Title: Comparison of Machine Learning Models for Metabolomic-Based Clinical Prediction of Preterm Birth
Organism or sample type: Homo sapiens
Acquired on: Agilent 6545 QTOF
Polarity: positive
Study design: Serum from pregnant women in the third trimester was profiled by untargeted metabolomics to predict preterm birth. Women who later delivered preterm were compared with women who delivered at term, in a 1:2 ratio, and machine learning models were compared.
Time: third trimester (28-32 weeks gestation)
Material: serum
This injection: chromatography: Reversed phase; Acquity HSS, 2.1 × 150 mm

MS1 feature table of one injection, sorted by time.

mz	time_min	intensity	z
581.385	10.60	6.4e2	2
84.959	10.61	9.5e2	-
589.901	10.61	1.5e3	2
592.378	10.62	4.9e3	2
373.234	10.62	3.0e3	-
927.620	10.62	9.3e2	-
317.208	10.63	1.2e3	-
709.451	10.63	7.6e2	2
355.223	10.63	6.4e2	-
301.176	10.63	7.4e2	-
396.309	10.63	7.4e2	-
399.198	10.64	1.7e3	1
236.164	10.65	1.5e3	-
101.949	10.65	1.1e3	-
421.231	10.66	3.0e3	1
277.179	10.66	2.3e3	1
178.580	10.66	1.8e3	2
399.249	10.66	9.0e2	-
199.093	10.66	8.3e2	-
472.827	10.66	2.5e3	2
262.143	10.66	7.2e2	-
559.374	10.67	7.7e2	-
480.965	10.67	6.2e2	-
464.313	10.67	2.3e3	1
299.197	10.67	6.7e2	-
140.951	10.67	6.6e2	-
125.986	10.68	1.9e3	-
341.207	10.68	1.4e3	1
465.955	10.68	7.7e2	-
687.438	10.69	1.2e3	1
283.224	10.70	1.6e3	1
571.368	10.71	1.3e3	-
466.290	10.71	7.3e2	-
337.161	10.72	8.1e2	-
694.477	10.73	1.6e3	1
567.887	10.73	1.7e3	-
503.353	10.73	9.6e2	-
570.867	10.74	3.7e3	-
371.275	10.74	8.7e2	-
687.940	10.75	8.2e2	-
884.597	10.75	6.1e2	-
450.814	10.76	1.9e3	-
442.300	10.77	7.4e2	2
311.197	10.77	6.5e2	-
883.594	10.77	1.5e3	-
568.389	10.77	1.1e3	2
91.504	10.78	3.3e3	-
281.171	10.79	1.4e3	-
335.124	10.79	1.8e3	1
546.375	10.79	1.3e3	-
451.316	10.79	9.5e2	2
69.994	10.81	3.0e3	-
662.947	10.81	6.0e2	2
367.187	10.81	1.2e3	1
567.348	10.81	6.9e2	-
665.425	10.82	1.7e3	2
91.008	10.84	9.5e2	-
124.964	10.84	8.0e2	-
373.234	10.84	1.9e3	1
295.166	10.84	1.3e3	-
508.374	10.84	9.4e2	-
537.361	10.84	9.3e2	2
548.854	10.85	3.4e3	2
545.874	10.85	2.2e3	1
409.197	10.86	2.3e3	1
650.451	10.87	9.4e2	-
157.083	10.87	7.7e2	-
431.279	10.88	4.5e3	2
643.412	10.88	2.2e3	2
649.448	10.89	2.8e3	-
314.304	10.89	1.3e3	-
428.801	10.90	1.1e3	-
269.246	10.90	9.2e2	-
354.262	10.90	7.1e2	-
345.239	10.91	3.4e3	1
331.187	10.91	3.3e3	1
343.223	10.91	2.4e3	1
70.991	10.91	1.3e3	-
329.207	10.91	8.5e2	-
90.976	10.91	6.1e2	-
339.156	10.92	2.9e3	1
839.568	10.92	2.5e3	1
239.131	10.92	6.7e2	-
298.130	10.92	6.0e2	-
369.127	10.93	1.1e3	-
515.347	10.93	7.6e2	-
280.160	10.94	1.1e3	-
325.218	10.94	8.2e2	-
523.861	10.95	1.9e3	2
363.110	10.95	5.9e2	-
409.197	10.96	2.0e3	1
640.934	10.96	8.2e2	-
57.069	10.96	6.3e2	-
324.216	10.97	4.5e3	-
411.092	10.97	1.5e3	1
205.086	10.97	6.2e2	-
200.083	10.97	8.1e2	-
621.901	10.99	1.7e3	-
499.978	10.99	6.5e2	3
618.921	11.00	1.1e3	-
